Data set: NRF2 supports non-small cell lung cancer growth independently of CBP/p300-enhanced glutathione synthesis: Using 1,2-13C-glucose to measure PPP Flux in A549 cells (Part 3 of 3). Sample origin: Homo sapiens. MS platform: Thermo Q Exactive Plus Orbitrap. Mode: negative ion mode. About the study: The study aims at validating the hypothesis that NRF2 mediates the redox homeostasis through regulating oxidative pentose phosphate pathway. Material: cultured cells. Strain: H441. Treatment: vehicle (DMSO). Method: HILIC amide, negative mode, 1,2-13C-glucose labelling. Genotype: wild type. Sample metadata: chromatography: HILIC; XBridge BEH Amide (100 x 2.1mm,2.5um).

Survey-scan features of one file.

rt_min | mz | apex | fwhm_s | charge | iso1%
3.98 | 143.978 | 2.8e6 | 3 | - | -
3.98 | 130.086 | 2.5e6 | 2 | - | -
3.98 | 356.940 | 6.8e5 | 6 | - | -
3.98 | 142.979 | 6.5e5 | 8 | - | -
3.98 | 61.017 | 3.5e6 | 3 | - | -
3.98 | 142.969 | 6.2e5 | 6 | - | -
3.99 | 159.991 | 1.3e6 | 9 | - | -
3.99 | 142.969 | 4.6e5 | 3 | - | -
4.00 | 308.940 | 4.2e5 | 6 | - | -
4.00 | 157.002 | 3.7e5 | 2 | - | -
4.00 | 116.071 | 4.3e6 | 5 | - | -
4.00 | 434.948 | 2.8e6 | 8 | 1 | 10
4.00 | 532.925 | 1.4e6 | 7 | 1 | 14
4.00 | 518.909 | 7.2e5 | 8 | - | -
4.00 | 630.902 | 6.5e5 | 6 | - | -
4.00 | 420.933 | 1.5e6 | 10 | - | -
4.00 | 422.931 | 4.6e5 | 6 | - | -
4.00 | 616.887 | 4.1e5 | 5 | - | -
4.00 | 185.154 | 3.1e5 | 17 | - | -
4.01 | 156.927 | 1.6e6 | 2 | 1 | 6
4.01 | 322.955 | 1.8e6 | 8 | - | -
4.01 | 116.062 | 1.0e6 | 7 | - | -
4.01 | 406.917 | 4.4e5 | 5 | - | -
4.02 | 336.971 | 3.7e6 | 10 | 1 | 10
4.02 | 157.055 | 9.2e5 | 2 | - | -
4.02 | 137.035 | 3.5e5 | 1 | - | -
4.02 | 61.017 | 4.1e6 | 2 | - | -
4.02 | 238.994 | 2.3e6 | 8 | 1 | 9
4.03 | 224.978 | 8.4e5 | 7 | - | -
4.03 | 141.069 | 3.1e5 | 4 | - | -
4.04 | 209.066 | 3.6e5 | 6 | - | -
4.04 | 114.935 | 1.5e6 | 2 | - | -
4.05 | 130.086 | 2.8e6 | 12 | - | -
4.05 | 404.959 | 3.9e5 | 3 | - | -
4.05 | 140.962 | 3.3e5 | 1 | - | -
4.05 | 418.974 | 4.7e5 | 3 | - | -
4.06 | 136.032 | 4.6e6 | 2 | - | -
4.06 | 119.016 | 1.5e6 | 2 | - | -
4.06 | 180.033 | 1.2e6 | 3 | - | -
4.06 | 233.007 | 1.0e6 | 3 | - | -
4.06 | 196.058 | 5.5e5 | 3 | - | -
4.06 | 182.056 | 5.3e5 | 2 | 1 | 10
4.06 | 245.043 | 4.5e5 | 2 | - | -
4.06 | 265.075 | 3.3e5 | 7 | - | -
4.06 | 263.097 | 1.0e6 | 3 | 1 | 16
4.06 | 242.043 | 4.0e5 | 2 | - | -
4.06 | 135.023 | 3.9e5 | 1 | - | -
4.06 | 199.133 | 3.4e5 | 9 | - | -
4.06 | 138.039 | 3.0e6 | 1 | - | -
4.06 | 181.028 | 4.2e5 | 2 | - | -
4.06 | 227.201 | 3.5e5 | 15 | 1 | 20
4.07 | 134.046 | 4.2e6 | 6 | 1 | 6
4.07 | 135.032 | 1.1e6 | 4 | - | -
4.07 | 181.071 | 1.1e6 | 6 | - | -
4.07 | 218.991 | 5.3e5 | 3 | - | -
4.07 | 183.078 | 4.1e5 | 6 | - | -
4.07 | 309.023 | 1.5e6 | 4 | 1 | 18
4.07 | 111.019 | 6.7e5 | 13 | 1 | 9
4.08 | 91.030 | 3.9e6 | 6 | - | -
4.08 | 159.040 | 4.3e5 | 2 | - | -
4.08 | 203.017 | 2.7e6 | 4 | - | -
4.08 | 116.933 | 8.8e5 | 6 | - | -
4.08 | 283.264 | 8.4e5 | 15 | - | -
4.08 | 115.039 | 5.6e5 | 20 | - | -
4.08 | 129.055 | 5.3e5 | 14 | - | -
4.08 | 117.018 | 5.1e5 | 4 | - | -
4.08 | 128.034 | 4.4e5 | 6 | - | -
4.08 | 141.070 | 4.0e5 | 3 | - | -
4.08 | 125.899 | 3.1e5 | 2 | - | -
4.09 | 168.989 | 3.6e6 | 3 | 1 | 4
4.09 | 212.979 | 1.3e6 | 5 | 1 | 7
4.09 | 105.018 | 6.2e5 | 5 | - | -
4.09 | 154.993 | 3.2e5 | 6 | - | -
4.10 | 138.039 | 4.6e6 | 2 | - | -
4.10 | 91.030 | 4.2e6 | 2 | - | -
4.10 | 293.049 | 2.4e6 | 3 | 1 | 23
4.10 | 155.001 | 1.7e6 | 7 | - | -
4.10 | 223.020 | 1.5e6 | 6 | 1 | 8
4.10 | 255.233 | 1.3e6 | 13 | - | -
4.10 | 149.044 | 6.1e5 | 5 | - | -
4.10 | 116.927 | 4.9e5 | 5 | - | -
4.10 | 73.028 | 4.8e5 | 30 | - | -
4.10 | 140.963 | 4.6e5 | 4 | - | -
4.10 | 204.020 | 3.6e5 | 3 | - | -
4.10 | 247.044 | 3.4e5 | 3 | - | -
4.10 | 196.994 | 3.3e5 | 3 | - | -
4.10 | 83.024 | 3.3e5 | 5 | - | -
4.10 | 114.935 | 1.8e6 | 4 | - | -
4.10 | 75.007 | 1.3e6 | 4 | - | -
4.10 | 123.901 | 1.1e6 | 3 | - | -
4.10 | 220.007 | 8.2e5 | 2 | 1 | 11
4.10 | 179.037 | 6.4e5 | 6 | - | -
4.10 | 172.957 | 5.4e5 | 5 | - | -
4.10 | 243.018 | 4.5e5 | 2 | - | -
4.10 | 125.899 | 3.3e5 | 1 | - | -
4.10 | 239.077 | 3.0e5 | 6 | - | -
4.10 | 116.071 | 2.8e6 | 3 | - | -
4.10 | 61.987 | 5.6e5 | 3 | - | -
4.10 | 94.979 | 3.6e5 | 7 | - | -
4.10 | 135.970 | 3.5e5 | 4 | - | -
4.11 | 61.017 | 4.8e6 | 2 | - | -
4.11 | 138.039 | 4.0e6 | 1 | - | -
4.11 | 305.023 | 4.6e5 | 4 | - | -
4.11 | 241.217 | 3.9e5 | 17 | - | -
4.11 | 217.032 | 2.4e6 | 5 | - | -
4.11 | 112.984 | 2.1e6 | 7 | - | -
4.11 | 102.055 | 2.1e6 | 3 | 1 | 4
4.11 | 119.016 | 1.7e6 | 4 | - | -
4.11 | 209.004 | 5.0e5 | 5 | - | -
4.11 | 269.249 | 4.6e5 | 16 | - | -
4.11 | 87.008 | 4.6e5 | 6 | - | -
4.11 | 211.001 | 4.4e5 | 2 | - | -
4.11 | 215.014 | 3.7e5 | 6 | - | -
4.11 | 219.039 | 3.1e5 | 5 | - | -
4.12 | 180.087 | 7.2e5 | 3 | - | -
4.12 | 221.030 | 5.9e5 | 6 | - | -
4.12 | 211.082 | 5.7e5 | 2 | - | -
4.12 | 184.058 | 4.0e5 | 2 | - | -
4.12 | 212.004 | 3.8e5 | 2 | - | -
4.12 | 311.296 | 3.6e5 | 9 | - | -
4.12 | 217.003 | 3.3e5 | 10 | - | -
4.13 | 144.972 | 1.9e6 | 1 | - | -
4.13 | 306.982 | 5.8e5 | 2 | - | -
4.13 | 116.062 | 5.4e5 | 3 | - | -
4.13 | 267.091 | 3.8e5 | 8 | - | -
4.13 | 233.007 | 9.4e5 | 4 | - | -
4.13 | 200.032 | 3.1e5 | 2 | - | -
4.13 | 212.033 | 3.6e5 | 4 | - | -
4.14 | 61.017 | 4.2e6 | 2 | - | -
4.14 | 167.020 | 1.8e6 | 2 | 1 | 5
4.14 | 132.945 | 5.2e5 | 4 | - | -
4.15 | 630.902 | 6.2e5 | 3 | - | -
4.15 | 632.861 | 5.8e5 | 2 | - | -
4.15 | 422.931 | 4.1e5 | 3 | - | -
4.15 | 406.917 | 3.4e5 | 4 | - | -
4.15 | 128.958 | 4.4e6 | 3 | 1 | 3
4.15 | 434.948 | 3.5e6 | 4 | 1 | 12
4.15 | 548.899 | 2.7e6 | 2 | 1 | 13
4.15 | 532.925 | 1.5e6 | 3 | 1 | 15
4.15 | 534.884 | 1.4e6 | 2 | 1 | 19
4.15 | 324.914 | 1.1e6 | 3 | 1 | 9
4.15 | 646.877 | 9.8e5 | 2 | 1 | 19
4.15 | 337.974 | 5.0e5 | 4 | - | -
4.15 | 520.868 | 3.3e5 | 3 | - | -
4.16 | 436.906 | 3.6e6 | 3 | 1 | 12
4.16 | 240.952 | 2.3e6 | 3 | 1 | 7
4.16 | 322.955 | 1.9e6 | 4 | - | -
4.16 | 422.891 | 7.7e5 | 2 | - | -
4.16 | 139.975 | 4.8e5 | 4 | - | -
4.16 | 616.887 | 3.2e5 | 3 | - | -
4.17 | 388.065 | 1.1e6 | 2 | 1 | 20
4.17 | 648.875 | 3.9e5 | 2 | - | -
4.17 | 61.017 | 4.4e6 | 6 | - | -
4.17 | 290.088 | 4.1e6 | 2 | 1 | 13
4.17 | 343.020 | 1.2e6 | 2 | 1 | 13
4.17 | 88.039 | 8.2e5 | 3 | - | -
4.17 | 486.042 | 4.1e5 | 2 | - | -
4.17 | 534.923 | 3.9e5 | 3 | - | -
4.17 | 310.956 | 3.1e5 | 4 | - | -
4.17 | 91.030 | 2.6e6 | 4 | - | -
4.17 | 116.071 | 1.7e6 | 3 | - | -
4.17 | 420.933 | 1.5e6 | 4 | - | -
4.17 | 249.056 | 1.3e6 | 2 | - | -
4.17 | 518.909 | 7.5e5 | 4 | - | -
4.17 | 114.935 | 4.3e5 | 8 | - | -
4.18 | 89.023 | 4.5e6 | 4 | - | -
4.18 | 338.969 | 6.7e5 | 4 | - | -
4.18 | 224.978 | 1.4e6 | 5 | - | -
4.18 | 516.951 | 8.8e5 | 1 | - | -
4.18 | 502.936 | 5.0e5 | 1 | - | -
4.18 | 308.940 | 3.8e5 | 4 | - | -
4.18 | 324.953 | 3.7e5 | 4 | - | -
4.19 | 238.994 | 4.0e6 | 4 | 1 | 8
4.19 | 418.974 | 3.4e6 | 1 | 1 | 11
4.19 | 404.958 | 1.5e6 | 1 | - | -
4.19 | 205.989 | 9.9e5 | 1 | - | -
4.19 | 486.962 | 8.1e5 | 1 | - | -
4.19 | 327.046 | 5.5e5 | 2 | - | -
4.19 | 390.943 | 3.6e5 | 1 | - | -
4.19 | 126.954 | 3.6e5 | 1 | - | -
4.19 | 388.985 | 3.8e6 | 2 | - | -
4.19 | 306.981 | 3.1e6 | 2 | 1 | 12
4.19 | 124.000 | 2.5e6 | 1 | - | -
4.19 | 500.977 | 1.7e6 | 1 | - | -
4.19 | 582.980 | 1.2e6 | 1 | - | -
4.19 | 374.969 | 7.6e5 | 2 | - | -
4.19 | 292.966 | 5.2e5 | 1 | - | -
4.19 | 568.965 | 4.5e5 | 1 | - | -
4.19 | 126.995 | 4.4e5 | 1 | - | -
4.20 | 470.988 | 2.4e6 | 2 | 1 | 15
4.20 | 552.991 | 1.6e6 | 2 | 1 | 17
4.20 | 369.995 | 6.7e5 | 2 | - | -
4.20 | 456.972 | 5.8e5 | 1 | - | -
4.20 | 538.975 | 4.0e5 | 2 | - | -
4.20 | 567.006 | 3.7e6 | 3 | 1 | 17
4.20 | 63.961 | 1.8e6 | 2 | - | -
4.20 | 141.008 | 1.5e6 | 3 | - | -
4.20 | 451.999 | 1.0e6 | 2 | - | -
4.20 | 634.994 | 9.5e5 | 2 | - | -
4.20 | 534.002 | 7.4e5 | 1 | - | -
